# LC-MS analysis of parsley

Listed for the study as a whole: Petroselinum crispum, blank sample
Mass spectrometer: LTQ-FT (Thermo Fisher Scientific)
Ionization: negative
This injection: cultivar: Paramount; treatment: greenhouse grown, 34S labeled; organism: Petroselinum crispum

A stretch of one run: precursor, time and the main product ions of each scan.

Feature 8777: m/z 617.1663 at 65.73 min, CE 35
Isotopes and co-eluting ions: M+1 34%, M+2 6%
(228.958,2)|(269.138,2)|(289.245,3)|(307.163,2)|(373.115,1)
(409.164,100)|(427.198,3)|(435.214,1)|(453.246,29)|(471.094,19)
(485.085,4)|(488.390,1)|(519.165,1)|(559.388,2)|(570.661,1)
(571.272,1)|(573.205,64)|(581.343,1)|(587.378,1)|(599.226,3)

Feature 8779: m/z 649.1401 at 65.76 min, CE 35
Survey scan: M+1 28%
(235.147,1)|(253.186,3)|(254.116,1)|(397.152,18)|(398.189,21)
(399.249,2)|(415.267,10)|(416.262,13)|(605.223,100)|(630.049,1)

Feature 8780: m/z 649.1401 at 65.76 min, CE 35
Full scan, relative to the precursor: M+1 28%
(229.015,8)|(287.219,10)|(301.262,23)|(315.210,8)|(319.109,97)
(399.249,9)|(400.133,9)|(416.858,12)|(437.339,8)|(479.145,6)
(525.231,6)|(555.586,9)|(564.327,6)|(589.504,7)|(591.153,9)
(604.311,22)|(605.298,23)|(606.377,17)|(607.379,100)|(621.270,6)
(633.441,7)|(636.275,7)

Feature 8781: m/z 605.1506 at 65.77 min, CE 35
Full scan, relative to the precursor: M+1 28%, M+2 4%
(269.104,68)|(270.167,36)|(271.167,42)|(292.985,5)|(311.133,3)
(397.762,3)|(432.292,3)|(445.309,4)|(455.032,3)|(473.362,10)
(474.291,9)|(475.212,38)|(487.187,4)|(511.388,4)|(544.952,4)
(546.994,36)|(547.643,3)|(563.185,11)|(564.242,9)|(565.203,100)
(579.138,3)|(589.130,8)

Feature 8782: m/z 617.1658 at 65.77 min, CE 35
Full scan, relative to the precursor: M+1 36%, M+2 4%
(289.213,3)|(307.363,2)|(319.031,1)|(341.143,1)|(409.180,100)
(425.185,1)|(449.112,2)|(453.209,40)|(471.118,21)|(529.173,2)
(555.275,1)|(571.247,2)|(573.230,87)|(581.480,3)|(598.125,1)
(599.350,6)

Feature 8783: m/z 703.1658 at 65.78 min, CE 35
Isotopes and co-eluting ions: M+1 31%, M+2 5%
(528.154,2)|(618.152,8)|(641.189,1)|(657.659,2)|(659.345,16)
(660.169,100)|(665.979,1)

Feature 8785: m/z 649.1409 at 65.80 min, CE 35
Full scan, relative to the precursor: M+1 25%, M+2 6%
(236.254,1)|(255.078,1)|(305.182,2)|(319.315,1)|(397.209,18)
(398.134,17)|(399.219,1)|(415.253,9)|(416.188,8)|(417.259,2)
(553.536,1)|(563.476,1)|(574.656,2)|(588.272,1)|(595.448,1)
(602.395,2)|(605.265,100)|(606.824,1)|(631.031,2)

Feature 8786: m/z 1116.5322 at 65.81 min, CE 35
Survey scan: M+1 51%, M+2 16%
(327.221,12)|(397.256,5)|(707.121,11)|(708.185,8)|(733.305,4)
(751.290,5)|(838.537,7)|(968.655,5)|(985.443,11)|(989.068,5)
(995.562,6)|(1010.668,12)|(1011.411,67)|(1027.769,8)|(1028.641,17)
(1029.443,100)|(1055.597,7)|(1071.587,4)|(1072.339,22)|(1097.569,12)
(1098.406,98)|(1099.425,5)

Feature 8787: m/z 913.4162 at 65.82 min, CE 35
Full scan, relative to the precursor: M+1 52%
(460.224,5)|(478.343,5)|(486.326,1)|(547.200,1)|(549.245,1)
(565.411,2)|(782.488,12)|(795.512,3)|(797.329,100)|(825.750,1)
(826.592,13)|(851.134,3)|(869.335,75)|(895.405,3)

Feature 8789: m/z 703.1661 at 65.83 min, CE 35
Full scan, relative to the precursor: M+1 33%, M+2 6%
(447.492,1)|(474.281,1)|(495.596,1)|(558.947,3)|(563.153,3)
(605.492,2)|(618.169,11)|(640.272,1)|(643.240,1)|(657.404,3)
(658.944,11)|(660.172,100)|(671.375,2)|(685.155,4)|(686.177,4)

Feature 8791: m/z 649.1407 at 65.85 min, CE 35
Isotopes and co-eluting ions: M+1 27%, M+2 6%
(235.004,1)|(318.943,1)|(397.178,12)|(398.253,7)|(415.184,3)
(416.307,4)|(561.337,1)|(588.233,1)|(595.239,2)|(603.467,1)
(605.137,100)|(627.217,2)|(631.535,1)

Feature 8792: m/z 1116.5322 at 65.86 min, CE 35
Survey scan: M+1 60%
(327.155,9)|(353.357,3)|(397.167,3)|(706.394,4)|(707.402,16)
(733.305,3)|(751.376,11)|(838.451,13)|(968.339,4)|(984.561,5)
(985.371,12)|(995.728,6)|(1010.409,10)|(1011.516,76)|(1028.663,29)
(1029.475,100)|(1037.374,3)|(1055.611,11)|(1071.639,5)|(1072.394,24)
(1097.577,14)|(1098.411,97)

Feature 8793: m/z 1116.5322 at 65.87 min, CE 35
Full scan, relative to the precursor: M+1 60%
(397.172,6)|(707.432,6)|(708.423,11)|(709.349,5)|(725.583,4)
(752.514,7)|(839.449,5)|(986.405,13)|(996.191,5)|(996.853,4)
(1011.406,18)|(1012.481,63)|(1029.528,8)|(1030.420,100)|(1038.549,4)
(1056.428,12)|(1072.861,8)|(1073.600,25)|(1082.572,4)|(1098.651,17)
(1099.481,95)|(1100.478,4)

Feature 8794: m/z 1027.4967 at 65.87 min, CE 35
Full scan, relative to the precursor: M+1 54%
(491.934,2)|(504.212,3)|(614.982,1)|(666.239,1)|(724.197,3)
(740.650,2)|(754.302,9)|(765.430,1)|(777.513,1)|(804.320,1)
(880.766,1)|(896.542,6)|(898.457,76)|(1008.730,9)|(1009.496,100)
(1012.243,1)

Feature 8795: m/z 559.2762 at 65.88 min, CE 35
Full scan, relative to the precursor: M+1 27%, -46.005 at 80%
(373.161,1)|(407.429,2)|(424.240,2)|(468.188,2)|(499.317,5)
(513.193,100)|(515.070,14)|(515.798,1)|(541.090,4)

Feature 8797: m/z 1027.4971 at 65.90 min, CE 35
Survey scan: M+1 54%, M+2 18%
(504.101,2)|(522.222,2)|(754.303,6)|(777.289,1)|(841.336,2)
(896.338,1)|(897.756,15)|(898.457,62)|(934.555,1)|(965.644,2)
(982.311,1)|(983.031,1)|(1009.288,100)

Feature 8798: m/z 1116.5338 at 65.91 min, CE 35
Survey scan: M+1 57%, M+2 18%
(327.226,6)|(397.169,7)|(415.219,4)|(707.325,17)|(708.208,3)
(725.206,4)|(733.324,6)|(751.547,6)|(838.349,10)|(968.360,4)
(984.999,7)|(985.601,14)|(995.679,3)|(1011.509,62)|(1028.176,10)
(1029.535,100)|(1054.961,5)|(1071.931,13)|(1072.592,18)|(1097.839,16)
(1098.545,66)|(1099.531,3)

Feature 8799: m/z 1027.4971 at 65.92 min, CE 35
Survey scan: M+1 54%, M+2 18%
(379.180,1)|(486.052,1)|(504.071,1)|(505.346,1)|(605.326,3)
(697.697,1)|(754.343,2)|(839.509,2)|(866.561,3)|(886.540,1)
(898.263,15)|(899.489,69)|(923.463,2)|(935.258,2)|(941.361,2)
(1009.872,17)|(1010.507,100)

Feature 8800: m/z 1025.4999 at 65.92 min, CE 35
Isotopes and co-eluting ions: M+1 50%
(428.093,1)|(490.212,1)|(502.224,10)|(520.308,6)|(545.432,1)
(605.527,1)|(673.387,2)|(695.496,3)|(729.257,1)|(752.497,2)
(757.521,4)|(814.590,2)|(896.533,65)|(909.923,2)|(932.433,4)
(950.111,2)|(981.608,2)|(983.422,2)|(993.497,3)|(997.707,4)
(1007.489,100)

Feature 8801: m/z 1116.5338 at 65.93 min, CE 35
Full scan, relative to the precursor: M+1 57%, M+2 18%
(327.242,13)|(708.320,18)|(752.294,6)|(821.416,7)|(838.166,11)
(839.370,13)|(856.552,6)|(976.477,6)|(985.909,12)|(986.574,23)
(990.715,4)|(995.979,4)|(1011.348,24)|(1012.543,64)|(1029.733,53)
(1030.495,100)|(1055.440,5)|(1056.531,6)|(1073.402,69)|(1098.390,14)
(1099.456,89)|(1100.653,5)

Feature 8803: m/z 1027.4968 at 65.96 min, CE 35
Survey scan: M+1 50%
(286.125,2)|(504.156,4)|(559.396,1)|(568.509,1)|(605.320,2)
(609.216,1)|(753.295,1)|(754.157,3)|(795.452,2)|(841.468,2)
(862.558,1)|(880.165,1)|(896.419,3)|(897.731,15)|(898.559,68)
(934.375,1)|(982.640,1)|(983.525,3)|(1008.556,11)|(1009.452,100)

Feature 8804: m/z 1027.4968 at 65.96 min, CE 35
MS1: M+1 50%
(505.164,1)|(522.196,3)|(551.604,1)|(560.462,2)|(649.109,2)
(702.678,2)|(737.278,2)|(755.390,1)|(796.308,2)|(842.370,3)
(880.636,1)|(898.370,16)|(899.525,70)|(934.796,1)|(943.566,1)
(982.269,3)|(984.469,5)|(986.167,1)|(1009.544,29)|(1010.493,100)

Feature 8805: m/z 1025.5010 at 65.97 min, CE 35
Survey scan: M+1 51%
(325.806,3)|(339.257,2)|(340.331,2)|(423.337,2)|(483.714,3)
(485.465,3)|(502.135,5)|(563.336,2)|(605.229,1)|(752.593,2)
(757.012,1)|(785.103,3)|(839.488,3)|(845.598,2)|(861.350,2)
(896.362,70)|(937.470,2)|(963.711,3)|(971.065,2)|(989.234,1)
(1007.437,100)|(1008.372,4)

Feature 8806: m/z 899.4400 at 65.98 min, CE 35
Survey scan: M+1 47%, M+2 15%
(300.233,1)|(518.210,2)|(750.396,1)|(768.322,5)|(811.424,3)
(812.431,3)|(837.413,11)|(855.457,100)|(881.391,11)

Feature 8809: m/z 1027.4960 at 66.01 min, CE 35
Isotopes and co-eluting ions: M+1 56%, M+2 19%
(329.186,5)|(429.369,2)|(481.106,1)|(755.329,8)|(778.561,2)
(796.412,2)|(834.057,1)|(842.314,3)|(864.269,5)|(882.733,1)
(898.400,22)|(899.494,47)|(935.903,1)|(966.614,2)|(1004.605,1)
(1006.733,1)|(1009.293,17)|(1010.411,100)|(1011.040,3)

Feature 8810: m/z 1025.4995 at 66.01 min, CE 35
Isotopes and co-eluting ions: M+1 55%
(422.275,2)|(502.214,3)|(565.346,2)|(752.259,8)|(775.343,2)
(851.349,2)|(896.386,71)|(920.177,2)|(932.220,3)|(950.116,4)
(956.980,1)|(981.649,1)|(1007.448,100)

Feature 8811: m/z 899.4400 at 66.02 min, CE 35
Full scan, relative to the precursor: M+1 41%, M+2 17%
(518.215,1)|(768.367,6)|(837.258,6)|(855.484,100)|(881.331,8)

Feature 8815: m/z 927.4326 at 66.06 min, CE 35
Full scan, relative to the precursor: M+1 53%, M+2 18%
(310.224,2)|(327.807,3)|(353.070,2)|(546.331,6)|(564.306,14)
(651.163,10)|(677.266,2)|(695.423,2)|(721.375,2)|(733.293,1)
(778.194,3)|(796.306,100)|(822.338,9)|(838.593,2)|(839.833,16)
(840.524,72)|(865.380,10)|(866.553,11)|(882.089,2)|(883.516,87)
(909.274,17)|(909.972,1)

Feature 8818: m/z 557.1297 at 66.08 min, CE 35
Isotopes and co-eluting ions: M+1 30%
(383.206,1)|(408.184,1)|(470.985,3)|(473.039,2)|(495.531,1)
(510.770,3)|(511.427,4)|(513.178,100)|(524.674,1)|(528.637,1)
(529.663,1)|(538.764,2)|(539.597,2)

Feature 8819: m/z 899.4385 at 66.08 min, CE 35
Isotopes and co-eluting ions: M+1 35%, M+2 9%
(518.454,2)|(605.586,1)|(607.517,1)|(675.474,2)|(724.724,1)
(734.797,1)|(747.321,2)|(750.517,1)|(768.560,5)|(801.162,1)
(811.217,1)|(812.353,3)|(837.136,3)|(838.418,1)|(839.785,2)
(855.374,100)|(859.890,1)|(866.994,1)|(881.241,7)

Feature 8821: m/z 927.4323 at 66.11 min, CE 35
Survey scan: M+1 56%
(310.150,3)|(328.203,3)|(353.287,4)|(415.395,2)|(471.505,1)
(546.432,5)|(564.195,14)|(651.312,5)|(677.335,3)|(695.479,2)
(760.477,2)|(765.147,1)|(778.319,5)|(794.615,1)|(796.343,86)
(822.356,9)|(840.361,77)|(865.335,6)|(866.377,6)|(883.400,100)
(909.336,20)|(910.112,2)

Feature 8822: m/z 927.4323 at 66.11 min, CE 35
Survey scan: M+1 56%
(328.260,2)|(353.154,3)|(506.192,2)|(546.415,3)|(564.138,3)
(565.359,5)|(651.526,5)|(652.396,10)|(678.359,2)|(748.486,2)
(779.422,5)|(796.594,13)|(797.535,68)|(823.366,8)|(840.649,14)
(841.500,51)|(866.424,6)|(867.458,3)|(883.852,10)|(884.494,100)
(909.808,4)|(910.466,20)

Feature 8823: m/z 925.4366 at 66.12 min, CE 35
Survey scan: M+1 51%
(308.164,4)|(326.154,4)|(395.240,2)|(526.365,2)|(544.320,4)
(562.253,12)|(588.263,2)|(631.213,3)|(649.327,7)|(675.395,2)
(693.284,4)|(719.384,2)|(763.469,4)|(776.461,5)|(794.468,89)
(820.292,7)|(838.330,75)|(839.313,2)|(863.323,9)|(864.543,4)
(881.371,100)|(907.469,22)

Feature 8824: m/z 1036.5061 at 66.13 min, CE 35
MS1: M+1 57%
(308.154,58)|(377.160,6)|(473.490,7)|(546.273,7)|(588.182,10)
(701.417,7)|(727.435,11)|(762.055,6)|(871.559,12)|(907.329,51)
(909.858,8)|(925.725,7)|(943.183,8)|(956.580,7)|(964.043,7)
(974.530,91)|(982.670,8)|(992.376,18)|(994.438,10)|(1000.383,72)
(1017.943,42)|(1018.566,100)

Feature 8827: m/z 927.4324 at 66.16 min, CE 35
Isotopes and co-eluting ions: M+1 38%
(310.082,5)|(328.228,4)|(353.265,3)|(546.366,6)|(564.187,16)
(590.315,2)|(633.404,4)|(651.339,10)|(677.287,2)|(695.235,4)
(765.338,3)|(778.370,3)|(795.205,3)|(796.378,99)|(822.398,7)
(839.656,12)|(840.332,67)|(865.409,8)|(866.352,9)|(882.851,16)
(883.532,100)|(909.339,23)

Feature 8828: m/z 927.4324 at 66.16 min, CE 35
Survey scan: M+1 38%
(310.161,3)|(311.213,2)|(353.252,2)|(460.296,2)|(546.243,3)
(547.375,2)|(564.294,9)|(565.346,8)|(651.134,3)|(652.219,7)
(779.411,8)|(796.646,24)|(797.396,75)|(823.242,6)|(824.665,2)
(840.308,11)|(841.382,76)|(866.757,4)|(867.502,10)|(884.395,100)
(909.826,4)|(910.438,18)

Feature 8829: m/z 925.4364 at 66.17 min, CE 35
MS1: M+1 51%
(308.337,2)|(326.245,4)|(351.320,2)|(544.267,3)|(562.270,14)
(649.339,10)|(663.641,1)|(675.381,1)|(693.382,2)|(775.956,1)
(776.666,3)|(792.054,1)|(793.963,12)|(794.581,68)|(806.503,1)
(820.274,8)|(821.487,1)|(838.357,67)|(863.453,5)|(864.389,4)
(881.361,100)|(907.471,15)

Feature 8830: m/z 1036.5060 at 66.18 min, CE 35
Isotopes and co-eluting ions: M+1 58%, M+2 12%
(290.044,9)|(308.132,100)|(328.297,6)|(563.359,30)|(587.027,23)
(588.162,84)|(604.960,23)|(606.250,9)|(727.436,11)|(907.331,31)
(912.394,26)|(925.479,7)|(927.789,6)|(943.144,9)|(956.330,6)
(974.409,65)|(976.183,7)|(992.497,15)|(999.254,6)|(1000.517,32)
(1017.848,61)|(1018.505,97)

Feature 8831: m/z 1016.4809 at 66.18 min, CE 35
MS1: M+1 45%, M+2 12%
(306.094,6)|(306.943,4)|(308.119,100)|(571.717,2)|(649.925,2)
(673.098,2)|(954.275,12)|(962.469,2)|(972.470,20)|(976.733,3)
(998.200,35)|(999.140,6)

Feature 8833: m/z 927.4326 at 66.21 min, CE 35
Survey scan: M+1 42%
(354.427,2)|(546.372,3)|(547.285,4)|(564.440,7)|(565.316,7)
(651.447,2)|(652.420,6)|(679.410,2)|(722.621,2)|(779.474,9)
(796.357,13)|(797.455,83)|(822.690,2)|(823.392,2)|(840.635,12)
(841.446,63)|(856.442,2)|(866.364,4)|(867.434,9)|(883.969,25)
(884.590,100)|(910.371,24)

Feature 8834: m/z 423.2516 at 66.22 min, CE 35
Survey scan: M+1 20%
(255.220,100)

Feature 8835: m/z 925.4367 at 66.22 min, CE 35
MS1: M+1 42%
(326.143,2)|(340.099,2)|(351.316,3)|(518.260,2)|(544.236,8)
(545.400,2)|(562.292,18)|(648.864,3)|(649.479,3)|(675.425,2)
(693.346,2)|(763.101,2)|(776.426,5)|(794.467,91)|(820.302,9)
(837.770,6)|(838.382,75)|(863.518,4)|(864.647,6)|(881.390,100)
(906.768,3)|(907.455,16)

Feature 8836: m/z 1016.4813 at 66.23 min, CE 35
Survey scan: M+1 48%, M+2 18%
(308.085,100)|(376.318,2)|(465.375,6)|(605.496,2)|(622.463,8)
(623.217,5)|(676.354,4)|(684.430,11)|(686.734,4)|(743.541,17)
(762.098,8)|(788.535,4)|(828.301,5)|(887.304,4)|(920.664,7)
(928.783,7)|(944.316,7)|(954.794,4)|(972.197,21)|(984.685,18)
(998.244,35)|(998.869,5)

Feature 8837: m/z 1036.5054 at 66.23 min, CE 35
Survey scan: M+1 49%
(290.258,11)|(306.170,8)|(308.171,100)|(350.025,5)|(376.094,7)
(473.281,6)|(563.242,7)|(587.270,16)|(588.335,12)|(659.304,4)
(705.829,4)|(707.016,3)|(810.243,5)|(890.503,4)|(907.220,7)
(913.044,4)|(956.351,3)|(974.307,33)|(980.261,11)|(981.362,5)
(1000.408,27)|(1018.179,44)

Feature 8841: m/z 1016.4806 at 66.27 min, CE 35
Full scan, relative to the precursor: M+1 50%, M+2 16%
(290.233,6)|(306.319,2)|(308.049,100)|(321.296,2)|(731.454,4)
(838.624,3)|(854.637,4)|(895.142,2)|(954.423,9)|(956.126,2)
(962.570,3)|(971.062,4)|(972.220,7)|(998.153,18)|(998.815,2)
(999.647,2)

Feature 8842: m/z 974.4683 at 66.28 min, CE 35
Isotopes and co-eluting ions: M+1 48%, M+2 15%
(271.954,2)|(308.214,100)|(595.412,3)|(693.243,1)|(827.241,5)
(853.879,2)|(855.006,1)|(887.737,4)|(894.508,1)|(910.962,5)
(912.407,4)|(930.400,5)|(938.318,1)|(947.811,4)|(956.290,14)

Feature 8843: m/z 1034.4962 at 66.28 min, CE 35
(287.961,3)|(306.145,89)|(308.077,9)|(432.096,4)|(501.179,20)
(507.391,9)|(704.079,7)|(704.703,8)|(717.311,14)|(761.101,8)
(903.585,6)|(905.426,18)|(959.699,7)|(967.610,6)|(972.329,46)
(980.116,22)|(984.501,5)|(998.385,45)|(1014.271,22)|(1016.325,100)

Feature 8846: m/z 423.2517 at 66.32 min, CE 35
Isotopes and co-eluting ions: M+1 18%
(167.057,100)|(184.954,41)|(240.984,4)|(257.207,8)|(261.129,3)
(269.066,6)|(291.266,6)|(303.379,3)|(334.393,5)|(336.285,3)
(349.097,6)|(359.263,3)|(361.395,3)|(378.299,7)|(379.309,6)
(384.167,6)|(386.334,21)|(387.417,18)|(390.723,3)|(394.942,4)
(398.001,6)|(405.314,30)

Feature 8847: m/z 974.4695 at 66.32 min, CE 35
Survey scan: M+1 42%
(289.945,3)|(305.925,9)|(307.222,9)|(308.184,100)|(344.112,3)
(509.256,4)|(637.412,1)|(769.140,2)|(798.352,5)|(802.870,2)
(815.786,2)|(845.315,1)|(875.977,4)|(912.412,15)|(928.386,2)
(930.329,2)|(946.445,2)|(956.355,38)|(958.303,3)

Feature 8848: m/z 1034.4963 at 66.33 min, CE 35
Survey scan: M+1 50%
(290.030,5)|(305.993,82)|(308.141,11)|(511.154,5)|(593.331,7)
(640.949,8)|(683.015,6)|(697.527,5)|(699.586,6)|(703.264,19)
(704.556,5)|(725.769,6)|(783.434,5)|(902.959,18)|(905.414,29)
(906.137,6)|(952.561,16)|(954.359,17)|(972.283,46)|(998.127,57)
(1006.808,7)|(1016.275,100)

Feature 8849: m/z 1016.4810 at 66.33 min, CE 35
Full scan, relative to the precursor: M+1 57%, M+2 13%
(306.144,7)|(308.259,100)|(309.272,16)|(409.460,6)|(617.436,5)
(672.600,7)|(676.599,12)|(687.722,12)|(707.245,10)|(807.963,4)
(839.323,14)|(855.370,4)|(885.166,15)|(927.543,8)|(931.470,7)
(955.340,9)|(955.944,11)|(967.946,23)|(971.595,6)|(975.635,6)
(997.037,7)|(999.461,35)

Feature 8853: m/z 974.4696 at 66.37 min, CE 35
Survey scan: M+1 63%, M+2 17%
(306.138,4)|(306.820,2)|(308.219,100)|(461.053,2)|(576.927,4)
(579.146,3)|(637.309,2)|(754.829,2)|(758.385,4)|(831.339,2)
(845.707,2)|(901.611,2)|(912.524,11)|(918.109,2)|(930.653,4)
(938.258,10)|(943.844,2)|(951.809,4)|(956.100,24)

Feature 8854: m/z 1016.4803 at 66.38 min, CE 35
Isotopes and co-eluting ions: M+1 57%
(308.044,100)|(309.103,65)|(563.395,4)|(637.052,3)|(703.433,9)
(822.469,13)|(888.650,7)|(937.470,21)|(955.536,19)|(957.236,3)
(971.302,4)|(973.615,5)|(997.379,12)|(999.394,58)

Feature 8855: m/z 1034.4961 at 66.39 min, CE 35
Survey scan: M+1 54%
(290.101,4)|(306.180,64)|(307.879,28)|(348.030,4)|(374.258,5)
(687.459,9)|(699.735,6)|(702.170,8)|(703.708,46)|(704.792,20)
(725.400,4)|(814.356,7)|(905.505,19)|(972.528,33)|(988.332,9)
(990.202,23)|(992.487,8)|(998.600,31)|(1013.812,11)|(1016.155,100)

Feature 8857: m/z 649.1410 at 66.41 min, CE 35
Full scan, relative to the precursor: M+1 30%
(569.160,1)|(589.317,2)|(605.253,100)|(617.222,1)|(631.589,2)

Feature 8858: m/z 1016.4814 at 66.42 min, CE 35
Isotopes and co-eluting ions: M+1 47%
(306.251,5)|(308.159,100)|(309.051,45)|(823.711,3)|(855.635,3)
(903.381,5)|(917.870,6)|(927.215,3)|(955.510,17)|(973.097,3)
(989.217,5)|(999.245,21)|(1003.998,13)

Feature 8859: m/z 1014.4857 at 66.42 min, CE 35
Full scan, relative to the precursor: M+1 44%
(288.295,13)|(306.169,100)|(536.870,2)|(683.746,8)|(729.683,3)
(735.538,2)|(817.677,2)|(885.404,7)|(928.786,3)|(933.204,4)
(946.237,4)|(952.262,10)|(970.525,5)|(971.938,5)|(983.035,3)
(985.749,3)|(996.182,9)

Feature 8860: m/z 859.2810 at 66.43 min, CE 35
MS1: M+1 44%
(551.305,1)|(727.198,100)

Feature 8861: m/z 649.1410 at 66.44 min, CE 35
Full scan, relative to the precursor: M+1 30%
(272.816,2)|(318.995,4)|(399.088,8)|(443.344,3)|(467.535,2)
(469.558,2)|(502.167,3)|(530.352,2)|(554.445,3)|(565.782,6)
(588.219,6)|(592.354,2)|(599.686,2)|(602.167,2)|(603.445,4)
(604.502,16)|(605.492,9)|(606.213,100)|(617.140,3)|(628.362,10)
(632.583,9)|(633.565,4)

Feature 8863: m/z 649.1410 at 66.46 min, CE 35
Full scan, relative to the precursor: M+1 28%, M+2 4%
(393.126,1)|(415.269,1)|(546.194,1)|(589.206,1)|(603.384,2)
(605.172,100)

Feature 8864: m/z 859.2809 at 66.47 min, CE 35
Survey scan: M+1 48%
(551.185,1)|(683.107,1)|(727.185,100)

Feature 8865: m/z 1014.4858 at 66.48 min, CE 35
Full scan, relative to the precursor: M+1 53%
(306.079,100)|(583.391,2)|(684.557,2)|(737.217,4)|(738.125,3)
(741.780,3)|(783.744,2)|(849.430,3)|(885.264,3)|(936.806,2)
(952.434,14)|(960.743,2)|(967.799,2)|(970.408,5)|(973.233,3)
(978.003,4)|(981.513,3)|(984.719,3)|(996.138,34)|(997.305,4)
(999.329,2)

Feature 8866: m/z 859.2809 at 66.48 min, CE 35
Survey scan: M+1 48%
(474.273,2)|(552.282,3)|(684.323,2)|(727.209,17)|(728.175,100)
